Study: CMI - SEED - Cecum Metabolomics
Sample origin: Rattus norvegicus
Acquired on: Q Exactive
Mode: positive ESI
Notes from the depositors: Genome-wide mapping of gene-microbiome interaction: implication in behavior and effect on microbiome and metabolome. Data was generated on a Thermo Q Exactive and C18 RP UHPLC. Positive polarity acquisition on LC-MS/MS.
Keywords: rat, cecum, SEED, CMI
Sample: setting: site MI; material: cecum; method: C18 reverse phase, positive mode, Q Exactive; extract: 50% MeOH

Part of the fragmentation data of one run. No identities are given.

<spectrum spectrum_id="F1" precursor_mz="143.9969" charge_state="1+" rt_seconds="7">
<masses>84.9599 97.0077 102.0133 102.9482 102.9704 120.0237 120.9812 121.9663 122.0193</masses>
<heights>999 132 53 44 138 386 40 92 339</heights>
</spectrum>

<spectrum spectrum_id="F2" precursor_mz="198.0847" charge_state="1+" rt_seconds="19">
<masses>70.0652 84.0809 86.0965 96.0444 108.0445 110.0712 112.0503 137.0688 137.1074 138.0527 139.0155 152.0706 152.0820 153.0635 154.0498 155.0796 156.0769 179.9907 180.0646 181.0583 189.0353 198.0858</masses>
<heights>48 83 151 44 76 288 42 43 97 830 185 103 354 989 365 261 115 166 92 471 46 999</heights>
</spectrum>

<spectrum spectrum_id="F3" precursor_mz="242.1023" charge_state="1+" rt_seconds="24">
<masses>55.0548 70.0653 81.0334 82.0653 84.0809 101.0597 112.0390 114.0661 124.0393 126.0552 134.0963 142.0497 152.0711 162.0548 162.0915 164.0708 196.0953 196.1085 206.0793 224.0911 225.0943 242.1004</masses>
<heights>65 54 40 58 77 139 40 39 193 83 104 55 71 36 159 57 35 44 152 999 64 594</heights>
</spectrum>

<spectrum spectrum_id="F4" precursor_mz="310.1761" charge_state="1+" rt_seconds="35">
<masses>52.9781 70.0654 78.9416 84.0810 98.0602 101.0598 116.0708 126.0550 166.0609 192.0155 195.1126 213.1233 259.3264 264.1212 264.1699 292.1174 310.1742</masses>
<heights>38 934 45 203 230 57 243 241 51 51 190 999 45 49 63 58 680</heights>
</spectrum>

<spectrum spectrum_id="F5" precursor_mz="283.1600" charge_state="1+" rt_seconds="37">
<masses>55.0549 57.9722 68.8822 70.0653 83.0602 84.0807 101.0596 110.0715 141.0095</masses>
<heights>783 583 524 658 741 925 999 594 575</heights>
</spectrum>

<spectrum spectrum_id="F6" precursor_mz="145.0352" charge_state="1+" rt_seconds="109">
<masses>62.9295 78.9970 84.9598 97.0075 102.9702 118.0651 121.9663 122.0192</masses>
<heights>45 21 201 91 27 60 250 999</heights>
</spectrum>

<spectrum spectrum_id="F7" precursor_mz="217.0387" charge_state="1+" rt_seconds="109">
<masses>157.0264 194.9431 199.0277 217.0387</masses>
<heights>187 80 538 999</heights>
</spectrum>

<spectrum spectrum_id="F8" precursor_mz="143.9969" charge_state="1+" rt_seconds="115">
<masses>60.9869 84.9599 97.0078 102.0132 102.9704 120.0237 120.9807 121.9662 122.0193</masses>
<heights>24 999 116 41 161 483 22 146 430</heights>
</spectrum>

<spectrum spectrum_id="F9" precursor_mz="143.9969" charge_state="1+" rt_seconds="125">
<masses>62.9294 78.9972 84.9598 97.0076 102.0133 102.9703 103.9556 120.0236 120.9808 121.9661 122.0193</masses>
<heights>29 58 999 157 52 175 21 548 51 229 540</heights>
</spectrum>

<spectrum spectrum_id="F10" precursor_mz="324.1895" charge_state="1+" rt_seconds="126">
<masses>59.0638 67.8919 84.0812 95.0858 105.9350 118.1255 121.8958 207.1146 297.0291 324.1853</masses>
<heights>50 58 81 56 60 74 72 70 62 999</heights>
</spectrum>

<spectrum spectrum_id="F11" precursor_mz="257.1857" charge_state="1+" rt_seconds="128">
<masses>68.0882 84.0809 140.0683 152.9683 238.1791 257.1858</masses>
<heights>27 38 223 34 74 999</heights>
</spectrum>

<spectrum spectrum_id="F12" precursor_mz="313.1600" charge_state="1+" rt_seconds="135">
<masses>58.0658 72.0811 84.0809 122.0934 130.0499 139.8312 140.0712 143.0851 255.0399 306.9355 309.1208</masses>
<heights>653 483 999 465 939 475 469 522 547 508 479</heights>
</spectrum>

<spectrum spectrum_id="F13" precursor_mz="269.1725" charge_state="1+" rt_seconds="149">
<masses>144.0810 147.9913 219.0232 223.0919 269.1715</masses>
<heights>83 60 78 245 999</heights>
</spectrum>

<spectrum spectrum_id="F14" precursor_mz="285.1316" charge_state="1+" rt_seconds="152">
<masses>70.0655 84.0810 114.0662 244.2493 285.1307</masses>
<heights>39 29 263 32 999</heights>
</spectrum>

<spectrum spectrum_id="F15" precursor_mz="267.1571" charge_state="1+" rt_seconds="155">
<masses>84.0806 154.8868 157.0617 163.9763 267.1569</masses>
<heights>46 40 42 41 999</heights>
</spectrum>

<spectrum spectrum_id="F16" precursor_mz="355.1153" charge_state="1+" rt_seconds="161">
<masses>86.0965 196.1445 355.1157</masses>
<heights>43 52 999</heights>
</spectrum>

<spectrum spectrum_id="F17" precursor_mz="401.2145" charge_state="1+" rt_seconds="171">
<masses>70.0654 176.9562 182.9030 217.1581 320.8275 401.2161</masses>
<heights>101 80 93 91 79 999</heights>
</spectrum>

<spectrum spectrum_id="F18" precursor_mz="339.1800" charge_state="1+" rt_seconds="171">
<masses>56.9527 70.0656 84.0811 180.1015 181.0968 339.1800</masses>
<heights>60 95 82 96 130 999</heights>
</spectrum>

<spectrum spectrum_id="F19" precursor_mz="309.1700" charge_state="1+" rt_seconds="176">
<masses>81.8849 109.1012 136.0613 238.2034 309.1686</masses>
<heights>40 32 32 36 999</heights>
</spectrum>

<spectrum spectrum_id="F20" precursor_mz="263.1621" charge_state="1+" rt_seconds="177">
<masses>70.0654 125.0077 145.1707 164.1441 198.8414 217.0750 240.0617 263.1613</masses>
<heights>31 18 19 24 17 31 41 999</heights>
</spectrum>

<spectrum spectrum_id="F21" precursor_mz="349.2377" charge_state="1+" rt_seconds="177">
<masses>81.0704 93.0003 95.0858 105.0706 107.0857 119.0863 123.0806 131.0861 133.1020 135.1169 145.1013 147.1175 159.1173 171.1174 173.1331 195.1170 197.1321 267.2106 295.2066 313.2164 331.2270 349.2408</masses>
<heights>169 40 66 57 67 44 58 41 54 41 82 170 162 42 40 48 45 46 83 65 132 999</heights>
</spectrum>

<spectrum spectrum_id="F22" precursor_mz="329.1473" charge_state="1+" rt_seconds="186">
<masses>70.0955 78.9206 81.0702 98.0871 105.0706 131.0861 157.9202 191.0557 224.1072 329.1467</masses>
<heights>44 43 47 46 60 49 45 71 51 999</heights>
</spectrum>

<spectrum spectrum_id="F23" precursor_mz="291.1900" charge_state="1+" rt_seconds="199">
<masses>69.0338 83.0857 124.0950 128.8774 166.0862 235.0038 251.1614 263.1259 273.1826</masses>
<heights>573 999 544 743 750 607 707 801 721</heights>
</spectrum>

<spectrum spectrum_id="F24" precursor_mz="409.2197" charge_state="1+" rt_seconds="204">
<masses>54.9738 97.8641 117.1062 201.9245 325.0748 343.0845 369.0653 387.0756 391.2113 409.2206</masses>
<heights>28 34 34 38 151 157 289 378 48 999</heights>
</spectrum>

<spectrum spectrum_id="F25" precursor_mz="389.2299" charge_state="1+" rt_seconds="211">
<masses>104.0707 138.0658 248.0531 255.0769 313.8488 389.2326</masses>
<heights>62 39 48 50 65 999</heights>
</spectrum>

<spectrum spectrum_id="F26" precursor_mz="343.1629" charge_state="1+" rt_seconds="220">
<masses>170.9238 343.1631</masses>
<heights>33 999</heights>
</spectrum>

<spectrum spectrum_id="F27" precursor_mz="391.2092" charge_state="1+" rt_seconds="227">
<masses>81.0701 86.0602 95.0858 104.0709 135.1179 173.1324 209.9027 349.2387 391.2098</masses>
<heights>82 56 60 112 59 64 56 101 999</heights>
</spectrum>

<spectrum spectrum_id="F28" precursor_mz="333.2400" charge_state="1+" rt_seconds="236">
<masses>81.0702 91.0541 107.0860 119.0856 147.1168 157.1012 333.2432</masses>
<heights>139 85 58 76 131 63 999</heights>
</spectrum>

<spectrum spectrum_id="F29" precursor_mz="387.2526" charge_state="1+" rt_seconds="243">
<masses>95.0856 107.0855 148.8352 175.1109 333.2203 351.2315 369.2417 387.2554</masses>
<heights>85 79 53 83 300 450 463 999</heights>
</spectrum>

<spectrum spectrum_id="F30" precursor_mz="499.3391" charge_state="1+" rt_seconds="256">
<masses>57.0649 58.9228 74.9168 365.3737 367.7899 411.2893 429.2996 482.2848</masses>
<heights>146 140 161 203 193 999 681 179</heights>
</spectrum>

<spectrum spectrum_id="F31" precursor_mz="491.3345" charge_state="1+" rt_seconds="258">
<masses>52.0398 110.9497 147.1169 272.1312 491.3359</masses>
<heights>48 54 66 63 999</heights>
</spectrum>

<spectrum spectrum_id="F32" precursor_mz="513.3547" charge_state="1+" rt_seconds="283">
<masses>207.9406 273.9176 294.9625 464.4607 513.3541</masses>
<heights>50 57 67 65 999</heights>
</spectrum>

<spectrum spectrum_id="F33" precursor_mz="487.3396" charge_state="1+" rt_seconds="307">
<masses>81.0705 86.0290 93.0701 120.9668 135.1166 141.0464 145.1023 154.9992 155.1875 161.1325 175.1478 177.0019 264.1294 409.1879 411.1984 425.3056 429.2088 447.2186 447.2696 469.2935 487.3417</masses>
<heights>6 5 7 7 7 6 7 7 6 9 9 6 7 8 56 31 98 161 7 30 999</heights>
</spectrum>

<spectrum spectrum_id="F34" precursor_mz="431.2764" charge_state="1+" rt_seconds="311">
<masses>69.0702 159.1181 183.8992 328.0053 413.1480 413.2350 414.3055</masses>
<heights>452 513 479 540 536 999 591</heights>
</spectrum>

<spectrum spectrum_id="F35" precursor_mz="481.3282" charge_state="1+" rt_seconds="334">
<masses>74.9776 181.0100 184.0724 332.9209 481.3336</masses>
<heights>32 35 133 34 999</heights>
</spectrum>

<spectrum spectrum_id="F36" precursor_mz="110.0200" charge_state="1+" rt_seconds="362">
<masses>67.0546 69.0451 72.9373 77.9989 81.0699 87.0041 90.9478 96.0092</masses>
<heights>68 23 29 83 34 999 21 114</heights>
</spectrum>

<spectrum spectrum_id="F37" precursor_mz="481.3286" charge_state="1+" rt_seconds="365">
<masses>196.1261 207.9693 337.2184 431.9852 481.3285</masses>
<heights>17 14 16 14 999</heights>
</spectrum>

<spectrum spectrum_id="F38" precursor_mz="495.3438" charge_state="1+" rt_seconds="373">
<masses>103.0460 104.1067 184.0732 285.7973 417.0518 440.2924 495.3456</masses>
<heights>55 99 205 55 62 62 999</heights>
</spectrum>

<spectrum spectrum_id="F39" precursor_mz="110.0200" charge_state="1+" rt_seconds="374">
<masses>67.0545 69.0451 72.9374 77.9989 81.0701 87.0041 96.0094</masses>
<heights>80 48 38 137 30 999 100</heights>
</spectrum>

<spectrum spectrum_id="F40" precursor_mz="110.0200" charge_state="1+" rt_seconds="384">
<masses>67.0547 69.0451 72.9374 77.9989 87.0041 88.0045 96.0094</masses>
<heights>66 37 36 105 999 30 111</heights>
</spectrum>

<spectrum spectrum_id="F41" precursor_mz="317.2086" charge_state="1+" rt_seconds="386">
<masses>60.0450 67.0547 85.9399 98.9756 274.0622 298.0076 298.3096 299.3127 317.2090</masses>
<heights>105 55 50 53 58 56 77 61 999</heights>
</spectrum>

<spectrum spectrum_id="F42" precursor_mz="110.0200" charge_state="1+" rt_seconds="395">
<masses>67.0546 69.0451 72.9374 77.9989 81.0702 86.0065 87.0041 88.0044 96.0094</masses>
<heights>151 33 33 130 39 24 999 29 100</heights>
</spectrum>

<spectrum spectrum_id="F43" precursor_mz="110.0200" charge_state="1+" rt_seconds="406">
<masses>67.0545 69.0450 72.9375 77.9989 81.0700 86.0065 87.0041 90.9478 93.0447 96.0092</masses>
<heights>68 43 31 132 32 32 999 32 24 90</heights>
</spectrum>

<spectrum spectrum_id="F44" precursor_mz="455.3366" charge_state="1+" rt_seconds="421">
<masses>115.0367 137.9755 204.0729 275.2584 455.3345</masses>
<heights>416 22 19 24 999</heights>
</spectrum>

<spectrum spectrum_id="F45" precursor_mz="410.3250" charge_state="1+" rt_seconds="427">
<masses>51.2951 62.2254 81.4071 105.7619 112.1712 128.4988 151.9648 410.3230</masses>
<heights>53 52 59 68 56 68 62 999</heights>
</spectrum>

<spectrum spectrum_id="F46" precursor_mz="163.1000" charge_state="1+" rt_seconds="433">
<masses>72.9374 74.9511 90.9476 100.0241 105.0333 107.0856 113.9638 123.0795 131.9745 136.0866 140.9723 163.0976</masses>
<heights>201 30 53 68 136 133 872 75 328 38 38 999</heights>
</spectrum>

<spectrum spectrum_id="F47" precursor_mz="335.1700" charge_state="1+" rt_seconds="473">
<masses>151.9431 191.1768 197.9247 237.0571 331.1349 333.1510 335.1665</masses>
<heights>49 50 46 54 106 324 999</heights>
</spectrum>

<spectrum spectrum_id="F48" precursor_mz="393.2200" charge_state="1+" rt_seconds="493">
<masses>85.0348 136.0137 203.0173 307.1352 309.1506 311.1668 327.1628 329.1772 330.1805 347.1884 352.1923</masses>
<heights>28 32 34 72 236 187 78 999 120 407 51</heights>
</spectrum>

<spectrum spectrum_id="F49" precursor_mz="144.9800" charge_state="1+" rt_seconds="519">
<masses>62.9295 103.9556 121.9662 144.9824</masses>
<heights>180 124 999 42</heights>
</spectrum>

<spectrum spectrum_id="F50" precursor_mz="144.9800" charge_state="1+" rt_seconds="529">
<masses>62.9295 103.9555 121.9661 144.9821</masses>
<heights>191 120 999 48</heights>
</spectrum>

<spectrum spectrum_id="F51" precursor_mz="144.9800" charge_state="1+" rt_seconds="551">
<masses>62.9295 103.9556 120.9647 121.9662 144.9821</masses>
<heights>210 137 25 999 45</heights>
</spectrum>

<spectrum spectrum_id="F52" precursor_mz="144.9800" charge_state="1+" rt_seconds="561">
<masses>62.9295 103.9556 120.9649 121.9662 144.9823</masses>
<heights>197 130 20 999 50</heights>
</spectrum>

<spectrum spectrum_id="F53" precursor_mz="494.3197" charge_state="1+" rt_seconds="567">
<masses>57.0704 240.1024 251.1100 253.0422 309.1041 310.1064 328.1491 365.1679 366.1697 421.2290 422.2329</masses>
<heights>345 54 65 805 767 76 65 999 101 237 62</heights>
</spectrum>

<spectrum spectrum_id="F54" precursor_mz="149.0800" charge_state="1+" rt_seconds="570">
<masses>68.0499 97.9362 107.0602 108.0553 109.0769 120.0980 121.0287 121.0755 149.0824</masses>
<heights>54 34 64 65 44 37 63 46 999</heights>
</spectrum>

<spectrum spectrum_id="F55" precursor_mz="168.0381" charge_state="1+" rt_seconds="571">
<masses>59.0607 79.9691 84.9459 85.0395 86.9413 102.9562 104.9520 109.0762 116.9720 117.9598 118.9677 125.0825 125.9724 126.0665 127.0613 127.9676 144.9660 149.0713 150.0664</masses>
<heights>39 29 169 33 76 256 134 34 135 61 72 158 208 589 59 161 43 38 999</heights>
</spectrum>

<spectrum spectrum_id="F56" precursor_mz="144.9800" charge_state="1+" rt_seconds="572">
<masses>62.9295 103.9556 120.9651 121.9662 144.9825</masses>
<heights>173 126 24 999 53</heights>
</spectrum>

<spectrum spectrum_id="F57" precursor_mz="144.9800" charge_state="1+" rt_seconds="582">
<masses>62.9295 103.9557 120.9648 121.9662 144.9822</masses>
<heights>185 131 38 999 51</heights>
</spectrum>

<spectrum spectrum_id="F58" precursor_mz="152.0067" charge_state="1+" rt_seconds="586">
<masses>68.0500 78.9992 88.0043 89.0021 97.0096 100.0142 111.0202 112.0180 115.9641 133.8450 133.9747 135.9695 138.9802</masses>
<heights>43 53 999 205 553 331 197 57 284 48 85 41 83</heights>
</spectrum>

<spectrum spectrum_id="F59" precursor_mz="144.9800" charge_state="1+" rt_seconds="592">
<masses>62.9294 103.9555 121.9661 144.9823</masses>
<heights>209 143 999 41</heights>
</spectrum>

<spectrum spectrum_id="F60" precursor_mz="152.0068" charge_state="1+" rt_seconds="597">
<masses>88.0042 97.0095 115.9640</masses>
<heights>999 864 272</heights>
</spectrum>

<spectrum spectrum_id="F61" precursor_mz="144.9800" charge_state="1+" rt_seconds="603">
<masses>62.9295 103.9557 121.9662 144.9822</masses>
<heights>178 135 999 49</heights>
</spectrum>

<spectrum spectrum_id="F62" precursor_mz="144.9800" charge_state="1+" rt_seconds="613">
<masses>62.9294 103.9556 121.9661 144.9822</masses>
<heights>153 134 999 21</heights>
</spectrum>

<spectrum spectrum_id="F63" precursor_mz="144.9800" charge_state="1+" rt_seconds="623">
<masses>62.9295 103.9555 121.9661 144.9825</masses>
<heights>205 136 999 46</heights>
</spectrum>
